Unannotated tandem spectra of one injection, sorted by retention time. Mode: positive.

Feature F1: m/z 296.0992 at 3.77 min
strong (>30%): 278.0959 296.0994
medium (5-30%): 94.0567 103.0336 111.0388 121.0474 122.0488 124.0674 135.0355 153.0452 262.0420 269.1278 279.0913 294.1030

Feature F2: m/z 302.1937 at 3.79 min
strong (>30%): 302.1947
medium (5-30%): 99.0381 102.0890 123.0798 158.0539
weak (<5%): 97.0819 101.0126 113.0288 132.0418 148.0318 166.8411 266.1103 283.1173 286.1613

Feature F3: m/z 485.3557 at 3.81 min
strong (>30%): 107.0446 122.0615 123.0756 138.0584 275.1261 281.1293 302.1290 306.0536 315.1042 318.0655 356.1272 378.0278 437.1305 438.1203

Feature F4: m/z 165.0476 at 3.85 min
strong (>30%): 91.0440 94.0618 104.0580 105.0407 106.0631 107.0591 108.0349 118.0664 120.0603 121.0682 122.0568 132.0266 133.0444 135.0875

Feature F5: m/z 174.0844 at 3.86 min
strong (>30%): 103.0514 130.0640
medium (5-30%): 91.0443 101.0393 102.0393 104.0427 115.0572 116.0562 120.0871 126.0377 128.0560 133.0667 138.0659 142.0552

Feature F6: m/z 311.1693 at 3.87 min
strong (>30%): 123.0806 293.1587 294.1692 311.1690
medium (5-30%): 110.0497 120.0522 124.0831 153.0819 263.1422 292.1219
weak (<5%): 98.0550 108.0441 136.0668 148.0323

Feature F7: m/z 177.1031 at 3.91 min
strong (>30%): 100.0731 103.0547 130.0668
medium (5-30%): 92.0491 94.0599 102.0436 104.0521 105.0489 107.0609 111.0672 118.0574 121.0739 131.0672 134.0848

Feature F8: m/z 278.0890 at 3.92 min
strong (>30%): 110.0263 121.0263 122.0643 123.0811 133.0767 137.0710 138.0450 144.0863 149.0164 164.0861 259.1649
medium (5-30%): 102.1233 105.0554

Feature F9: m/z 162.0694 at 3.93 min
strong (>30%): 94.0645 102.0418 103.0472 105.0671 115.0623 117.0574 120.0556 121.0434 130.0597 132.0789
medium (5-30%): 100.0823 104.0533 133.0875 143.0745

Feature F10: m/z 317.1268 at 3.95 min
strong (>30%): 130.0636 158.0637 160.0703
medium (5-30%): 110.0788 111.0811 118.0665 122.0701 124.0676 131.0585 132.0947 159.0606 255.1136 282.1299 300.0759

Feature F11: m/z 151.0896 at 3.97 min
strong (>30%): 111.0912 140.0284 151.0916
medium (5-30%): 118.9172

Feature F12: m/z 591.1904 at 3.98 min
strong (>30%): 296.0996
medium (5-30%): 278.0869 297.0996
weak (<5%): 272.0428 279.0979 295.8233 298.0897 301.1313 395.0034 435.0516 486.0517 529.0607

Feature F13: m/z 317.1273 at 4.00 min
strong (>30%): 130.0672 158.0597
medium (5-30%): 115.0535 117.0531 118.0617 119.0643 129.0573 131.0627 132.0835 159.0686 160.0733 161.0776 315.1791 317.1285

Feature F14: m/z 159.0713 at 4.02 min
strong (>30%): 103.0530 115.0511 130.0671
medium (5-30%): 97.0694 102.0423 106.0638 113.0289 120.0539 127.0313
weak (<5%): 100.0096 100.0772 131.9851

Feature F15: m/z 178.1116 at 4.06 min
strong (>30%): 100.0721 103.0540 104.0624 106.0446 107.0434 108.0531 130.0603 134.0589 135.0680 178.1099
medium (5-30%): 94.0379 120.0449 122.0659 131.0676

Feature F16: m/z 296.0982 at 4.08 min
strong (>30%): 278.0887 296.0990
medium (5-30%): 103.0367 108.0540 120.0539 121.0504 123.0346 135.0226 135.0812 153.0436 166.0500 190.0843 276.0769 294.0956

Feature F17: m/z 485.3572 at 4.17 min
strong (>30%): 102.0895
medium (5-30%): 99.0021 103.1009 128.1002 150.0879 302.2074 303.1990 318.1761 326.9930 335.1520 413.0735 423.8378 467.0894 468.2786

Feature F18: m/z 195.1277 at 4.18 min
strong (>30%): 94.0587 96.0257 104.0434 106.0597 107.0637 108.0784 119.0640 124.0723 132.0789 137.0876
medium (5-30%): 107.9381 109.1280

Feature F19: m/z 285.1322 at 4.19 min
strong (>30%): 93.0408 98.0058 110.0693 113.0642 120.0782 126.0209 257.1360 258.1169 268.0872 269.1081
medium (5-30%): 94.0411 106.0636 109.0885 267.1830

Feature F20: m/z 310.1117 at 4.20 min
strong (>30%): 167.0488 292.1052 294.1375
medium (5-30%): 54.0547 152.0700 165.0777 260.0652 264.0918 273.1063 283.0262 291.1617 292.9710 293.1033 308.1556

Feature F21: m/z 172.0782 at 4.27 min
strong (>30%): 117.0540 130.0626
medium (5-30%): 100.0761 102.0435 103.0602 111.9819 114.0214 115.0641 118.0705 127.0527 128.0610 133.0526 146.0493 152.0686

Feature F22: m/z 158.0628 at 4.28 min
strong (>30%): 103.0519 130.0643
medium (5-30%): 90.0391 102.0450 112.0162 112.9929 115.0319 116.0403 116.9895 128.0592 129.0463 129.8313 131.0594 140.0311

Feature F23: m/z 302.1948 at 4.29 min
strong (>30%): 102.0892 302.1937
medium (5-30%): 103.0871 123.1162 128.1016
weak (<5%): 275.1418

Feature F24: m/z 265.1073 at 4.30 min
strong (>30%): 94.0600 103.0541 108.0504 110.0535 122.0741 123.0837 156.0816 179.1177 260.1970 263.1289
medium (5-30%): 123.9650 246.0817 261.8113 262.8887

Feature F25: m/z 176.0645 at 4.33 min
strong (>30%): 103.0519 130.0645
medium (5-30%): 102.0450 104.0533 105.0511 107.0576 117.0509 118.0401 120.0674 121.0772 128.0479 129.0561 131.0701 134.0594

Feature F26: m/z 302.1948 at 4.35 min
strong (>30%): 102.0883 302.1927
medium (5-30%): 103.0899 123.1141 128.1043
weak (<5%): 94.0693 101.0205 105.0600 109.0841 120.0790 125.0422 135.0570 144.0456 145.0644

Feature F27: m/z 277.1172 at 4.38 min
strong (>30%): 107.0438 108.9455 109.0656 118.0522 121.0269 259.1123 261.8806 271.1802 275.1658

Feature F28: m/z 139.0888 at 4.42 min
strong (>30%): 121.0748
medium (5-30%): 94.0592 96.0659 97.0768 108.0656 109.0679
weak (<5%): 111.9258 122.0696

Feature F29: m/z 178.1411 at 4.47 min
strong (>30%): 103.0517 108.0750 130.0686
medium (5-30%): 93.0399 94.0614 102.0428 104.0487 106.0628 107.0672 116.0456 118.0533 120.0745 133.0737 135.0786

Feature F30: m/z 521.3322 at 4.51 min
strong (>30%): 485.3572
medium (5-30%): 102.0899 486.3573
weak (<5%): 487.3577

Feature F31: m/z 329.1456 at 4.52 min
strong (>30%): 96.0762 108.0411 138.0873 176.8185 182.0624 268.2307 286.0446 296.1238 299.1398 301.1412 310.1115 312.1027 314.1453
medium (5-30%): 132.0535

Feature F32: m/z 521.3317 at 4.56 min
strong (>30%): 485.3567
medium (5-30%): 102.0884 486.3580
weak (<5%): 487.3668

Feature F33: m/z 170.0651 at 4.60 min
strong (>30%): 97.0483 98.0916 105.0417 105.8663 106.0535 107.0651 125.0360 139.0391
medium (5-30%): 99.0289 104.9810 126.0274

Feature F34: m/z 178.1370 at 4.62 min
strong (>30%): 93.0493 103.0499 106.0559 107.0637 108.0768 109.0728 121.0762 130.0642 131.0645 135.0914 178.1348
medium (5-30%): 105.0419 133.0699 137.1012

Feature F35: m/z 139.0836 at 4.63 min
strong (>30%): 94.0637 104.0541 108.0647 109.0705 121.0753
medium (5-30%): 95.0260 96.0599 106.0678 107.0592 108.9853 120.0651
weak (<5%): 123.9396

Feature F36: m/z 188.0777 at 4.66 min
strong (>30%): 97.0061 99.0227 106.0641 107.0720 138.0378 139.0441 140.0504 170.0631
medium (5-30%): 94.0571 108.0720 112.0291 130.0650 152.0527 171.0677

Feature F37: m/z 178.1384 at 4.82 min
strong (>30%): 108.0781 109.0727 121.0752 130.0647 178.1346
medium (5-30%): 97.0749 103.0515 106.0614 107.0664 110.0787 117.0550 133.0767 134.0771 135.0871

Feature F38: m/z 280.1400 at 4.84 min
strong (>30%): 97.0411 104.0555 105.0191 106.0663 122.0506 131.0695 134.0576 164.1114 189.1293 278.1408
medium (5-30%): 103.0554 107.0837 123.0661 137.0697

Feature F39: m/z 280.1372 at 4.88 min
strong (>30%): 94.0320 108.0712 117.0557 121.0472 122.0560 123.0677 130.0604 162.0955 164.0871 263.0909 278.1088 280.1375
medium (5-30%): 120.0353 278.2285

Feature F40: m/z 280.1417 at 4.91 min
strong (>30%): 105.0563 106.0581 109.0065 117.0565 121.0809 122.0558 123.0723 133.0555 137.0717 138.1117 147.1444 152.0241 164.0916 166.0932

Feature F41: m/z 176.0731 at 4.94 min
strong (>30%): 103.0533 130.0638
medium (5-30%): 102.0440 104.0553 128.0491 131.0648 158.0574
weak (<5%): 119.0595 129.0508 146.0446 148.0747 176.0769

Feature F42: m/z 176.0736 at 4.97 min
strong (>30%): 103.0525 130.0633
medium (5-30%): 102.0434 104.0538 108.0790 120.0800 121.0725 129.0488 131.0648 158.0577
weak (<5%): 93.0515 106.0610 118.0567 128.0446

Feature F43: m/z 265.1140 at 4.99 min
strong (>30%): 98.0052 98.0928 102.0928 108.0512 110.9965 115.0425 121.0862 122.0721 123.0745 152.0131 152.0709 211.8513 248.1248 263.1268

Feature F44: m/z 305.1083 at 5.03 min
strong (>30%): 305.1049
medium (5-30%): 110.0762 111.0217 120.0417 154.0605 260.0702 260.1954 271.1003 276.1311 277.1132 278.1132 278.2013 286.1308 290.0836

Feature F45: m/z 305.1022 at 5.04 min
strong (>30%): 123.0772 277.1084 278.1104
medium (5-30%): 98.0067 103.1408 107.0831 110.0608 149.0458 226.7474 270.0737 279.1088 287.1087 288.1014 303.1443

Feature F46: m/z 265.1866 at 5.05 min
strong (>30%): 123.0758 263.0837
medium (5-30%): 95.1284 97.0545 102.0939 103.0908 103.9424 119.0490 122.0669 130.0632 134.0688 233.0717 241.8748 261.9825

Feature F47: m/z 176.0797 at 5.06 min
strong (>30%): 103.0520 130.0642
medium (5-30%): 102.0428 104.0527 131.0691 158.0612
weak (<5%): 106.0604 119.0631 129.0527 133.0580 176.0760

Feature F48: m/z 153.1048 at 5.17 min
strong (>30%): 107.0550 123.0877 135.0941
medium (5-30%): 95.0564 106.0598 110.0564 111.1291 120.0656 121.0930 122.0781 138.1143 153.1072

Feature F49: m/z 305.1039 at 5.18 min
strong (>30%): 277.1076 305.1062
medium (5-30%): 107.0534 122.0695 123.0724 278.1118
weak (<5%): 97.0124 118.0560 124.0812 138.0685 149.0973 279.0914 288.0949 289.1563

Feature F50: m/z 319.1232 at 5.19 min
strong (>30%): 105.0785 126.0360 130.0615 299.0956 301.1236 302.1227 303.1396
medium (5-30%): 126.1066 146.0650 157.0946 163.1275 260.1163 280.8051 300.8572

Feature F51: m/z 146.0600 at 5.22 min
strong (>30%): 146.0625
medium (5-30%): 89.0357 90.0412 91.0506 92.0541 104.0468 105.0436 117.0550 118.0616 128.0440
weak (<5%): 93.0477 95.0656 98.0078 113.0301

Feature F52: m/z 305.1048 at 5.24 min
strong (>30%): 305.1052
medium (5-30%): 122.0749 123.0752 124.0745 277.1105 278.1091 279.1125
weak (<5%): 106.9908 107.0574 110.0752 111.0243 138.0331 275.1510 303.1508

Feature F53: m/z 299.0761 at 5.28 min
strong (>30%): 97.0342 109.0496 110.0463 111.0517 115.0623 128.0712 135.0640 144.0792 154.0740 257.1162
medium (5-30%): 96.0785 256.9194 270.0720 280.9418

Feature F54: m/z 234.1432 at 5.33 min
strong (>30%): 106.0407 108.0545 133.0529 150.0795
medium (5-30%): 91.0511 107.0381 109.0472 119.0532 121.0689 123.0662 130.0635 135.0623 151.0800
weak (<5%): 134.0630

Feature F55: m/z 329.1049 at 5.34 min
strong (>30%): 110.0653 117.0740 122.0698 123.0794 128.0620 138.0852 159.0959 309.1816 327.1794
medium (5-30%): 116.0607 124.0373 143.0551 148.1031 265.1526

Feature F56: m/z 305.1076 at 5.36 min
strong (>30%): 277.1145 305.1049
medium (5-30%): 122.0640 123.0803 278.1078
weak (<5%): 96.0550 97.0132 107.0631 110.0729 124.0851 259.1227 260.0884 279.1083 303.1565

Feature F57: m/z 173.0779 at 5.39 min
strong (>30%): 102.0428
medium (5-30%): 95.0563 103.0457 105.0512 114.0418 116.0774 117.0497 128.0512 129.0533 130.0621 131.0596 133.0402 145.0762 156.0696

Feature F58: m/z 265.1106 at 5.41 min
strong (>30%): 123.0764 265.1120
medium (5-30%): 149.0845
weak (<5%): 95.0498 96.0622 108.0523 121.0462 122.0743 124.0730 131.0643 150.0898 152.0644 162.0577 234.1028

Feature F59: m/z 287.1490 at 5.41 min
strong (>30%): 287.1483
medium (5-30%): 103.0486 122.0773 139.0917 253.1120 267.0797 268.0891 271.1026
weak (<5%): 99.0830 118.0854 131.0596 146.0141 153.0590 177.0743

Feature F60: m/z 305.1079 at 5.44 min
strong (>30%): 277.1139 305.1074
medium (5-30%): 97.0381 110.0721 111.0518 122.0693 123.0766 128.0597 138.0392 273.1661 278.1029 287.1431
weak (<5%): 98.0536 279.1062

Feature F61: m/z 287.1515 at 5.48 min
strong (>30%): 287.1500
medium (5-30%): 103.0596 122.0663 267.0884
weak (<5%): 120.0726 121.0566 123.0754 136.0833 139.1045 159.0689 182.0815 206.0699 268.0956 269.1289

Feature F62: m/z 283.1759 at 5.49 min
strong (>30%): 267.0837 281.1080
medium (5-30%): 98.0690 99.0386 103.0498 129.0727 130.0572 132.0493 134.0161 134.0537 152.0191 158.0605 263.0874 264.0587

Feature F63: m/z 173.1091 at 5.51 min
strong (>30%): 95.0559 103.0508 130.0658
medium (5-30%): 102.0423 104.0477 113.0091 115.0430 126.0379 128.0503 129.0666 132.0746 133.0683 156.0742 158.0807

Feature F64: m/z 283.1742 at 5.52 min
strong (>30%): 107.0499 159.0615 281.1115
medium (5-30%): 98.0719 112.0466 113.0196 120.0825 130.0621 133.0731 146.0899 173.0793 231.0738 252.1494 263.0995

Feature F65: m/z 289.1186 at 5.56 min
strong (>30%): 287.1452 289.1183
medium (5-30%): 95.0176 108.0497 111.0564 117.0507 120.0768 128.0432 132.0508 158.0604 211.1078 258.1325 259.1172 271.1952

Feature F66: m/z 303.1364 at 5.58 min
strong (>30%): 285.1214 286.1275 303.1378
medium (5-30%): 109.0580 115.0517 133.1046 182.0748 195.1220 202.8646 267.1101 270.2048 273.1682 277.0996 301.1544

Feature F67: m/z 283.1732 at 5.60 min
strong (>30%): 130.0574 281.1075
medium (5-30%): 98.0410 108.0358 113.0585 115.0581 121.0831 153.0377 159.0566 172.0986 177.0295 265.1741 267.0991 268.1403

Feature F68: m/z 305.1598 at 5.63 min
strong (>30%): 305.1564
medium (5-30%): 123.0801 285.1220 286.1196 303.1330
weak (<5%): 96.0437 108.0553 115.0571 116.0471 147.0384 155.0633 228.9449 256.1033 267.1073

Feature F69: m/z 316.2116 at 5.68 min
strong (>30%): 102.0889 316.2101
medium (5-30%): 103.0904 123.1141
weak (<5%): 115.0347

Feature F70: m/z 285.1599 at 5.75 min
strong (>30%): 110.0510 130.0580 285.1559
medium (5-30%): 102.0393 106.0672 111.0082 131.0992 158.0650 203.9752 259.1082 265.1198 269.0798 272.1488 283.1285

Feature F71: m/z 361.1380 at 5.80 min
strong (>30%): 333.0462 361.1422
medium (5-30%): 107.0776 110.0580 121.0322 123.1078 134.0627 254.0033 298.1555 303.0901 321.0937 329.1586 345.1869 356.0670

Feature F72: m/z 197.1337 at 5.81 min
strong (>30%): 98.0390 100.0769 103.0414 104.0436 115.0612 124.1061 131.0451
medium (5-30%): 107.0641 120.0731 125.0698 136.1018 137.0914 142.0599 147.0858

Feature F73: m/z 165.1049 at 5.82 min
strong (>30%): 94.0618 96.0416 104.0450 122.0611 123.0640 135.1223
medium (5-30%): 90.0148 108.0611 118.0791 131.0586 133.0706 135.0592 147.1012
weak (<5%): 136.0635

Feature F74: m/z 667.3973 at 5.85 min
strong (>30%): 102.0875 316.2106
medium (5-30%): 317.2138
weak (<5%): 123.1179

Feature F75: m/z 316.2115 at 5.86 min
strong (>30%): 102.0886 316.2109
medium (5-30%): 103.0923 123.1157
weak (<5%): 115.0362

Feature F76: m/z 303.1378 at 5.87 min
strong (>30%): 284.1279 285.1226 286.1247
medium (5-30%): 115.0541 116.0502 117.0526 123.0726 130.0668 132.0708 274.1881 277.0446 277.1326 288.1139 301.1712

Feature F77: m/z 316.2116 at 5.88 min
strong (>30%): 102.0887 316.2112
medium (5-30%): 123.1166
weak (<5%): 103.0936

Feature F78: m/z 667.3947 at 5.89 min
strong (>30%): 102.0884 316.2104
medium (5-30%): 317.2148
weak (<5%): 123.1172

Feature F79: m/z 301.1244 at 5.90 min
strong (>30%): 130.0706 284.1025 285.1209
medium (5-30%): 99.0401 103.0491 108.0634 115.0550 135.0258 137.0738 258.1074 265.0853 272.1621 299.1236 301.1233

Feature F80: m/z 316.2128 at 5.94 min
strong (>30%): 102.0888 316.2099
medium (5-30%): 103.0919 115.0358 123.1151

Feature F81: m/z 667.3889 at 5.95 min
strong (>30%): 102.0907 316.2121
medium (5-30%): 123.1154 317.2130
weak (<5%): 103.0959

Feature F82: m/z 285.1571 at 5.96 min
strong (>30%): 130.0618 285.1552
medium (5-30%): 91.0488 103.0751 108.0411 115.0501 132.0703 170.1452 198.0064 265.1719 269.1284 269.1975 283.1169
weak (<5%): 158.0642

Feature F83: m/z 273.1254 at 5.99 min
strong (>30%): 255.1124 273.1289
medium (5-30%): 105.0385 107.0465 108.0984 115.0602 121.0747 122.0757 130.0727 158.0777 160.0853 256.1130 257.1335 271.1407

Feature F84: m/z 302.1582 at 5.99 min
strong (>30%): 130.0592 283.1026 284.1134 285.1187 302.1542
medium (5-30%): 103.0594 107.0871 115.0517 127.0406 132.0748 140.0904 265.1268 286.1167 300.1683

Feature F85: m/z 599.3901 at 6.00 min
strong (>30%): 599.3938
medium (5-30%): 99.0467 287.1515
weak (<5%): 98.0136 108.0761 119.0475 252.0564 255.0405 286.1781 294.0665 297.1129 305.1736 469.1544 499.2983

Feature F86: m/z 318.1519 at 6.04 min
strong (>30%): 102.0881 316.2099
medium (5-30%): 103.0944 250.0962 318.1514
weak (<5%): 115.0345 123.1181 128.1060 251.0948

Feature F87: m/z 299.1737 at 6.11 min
strong (>30%): 109.0822 130.0658 158.0603 283.1036
medium (5-30%): 94.0614 115.0543 116.0495 140.0555 148.1027 271.0121 273.1144 281.1395 282.1232 297.1370

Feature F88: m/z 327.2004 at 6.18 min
strong (>30%): 147.0919
medium (5-30%): 91.0515 96.0410 120.0794 122.0399 132.0695 146.0507 148.0922 269.0736 309.1273 325.1621
weak (<5%): 105.0680 133.0626 246.1040

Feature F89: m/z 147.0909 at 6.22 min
strong (>30%): 104.0476 131.0594 132.0636 147.0911
medium (5-30%): 91.0497 93.0520 103.0592 105.0522 106.0608 111.0623 115.0343 120.0708 129.0706 133.0697

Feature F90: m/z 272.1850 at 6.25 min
strong (>30%): 255.1087 272.1851
medium (5-30%): 95.0634 107.0475 115.0631 116.0501 130.0742 182.0737 193.0945 256.1069
weak (<5%): 108.0867 155.0755 188.1225 194.0729

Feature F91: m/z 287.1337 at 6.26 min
strong (>30%): 269.1264
medium (5-30%): 109.0583 116.0427 117.0582 119.0541 129.0456 133.0901 145.0489 162.0542 193.0788 219.0906 270.1337 285.1884 287.1363

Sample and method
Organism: Bacteria (unidentified marine isolate)
Acquired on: micrOTOF-Q II
Study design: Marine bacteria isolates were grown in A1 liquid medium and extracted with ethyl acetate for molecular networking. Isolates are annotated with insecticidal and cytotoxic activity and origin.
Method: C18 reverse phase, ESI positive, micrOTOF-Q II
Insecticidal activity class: C
Medium: A1 liquid medium
Material: bacterial culture extract
Extract: ethyl acetate
Title: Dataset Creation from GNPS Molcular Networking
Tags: Marine, Bacteria
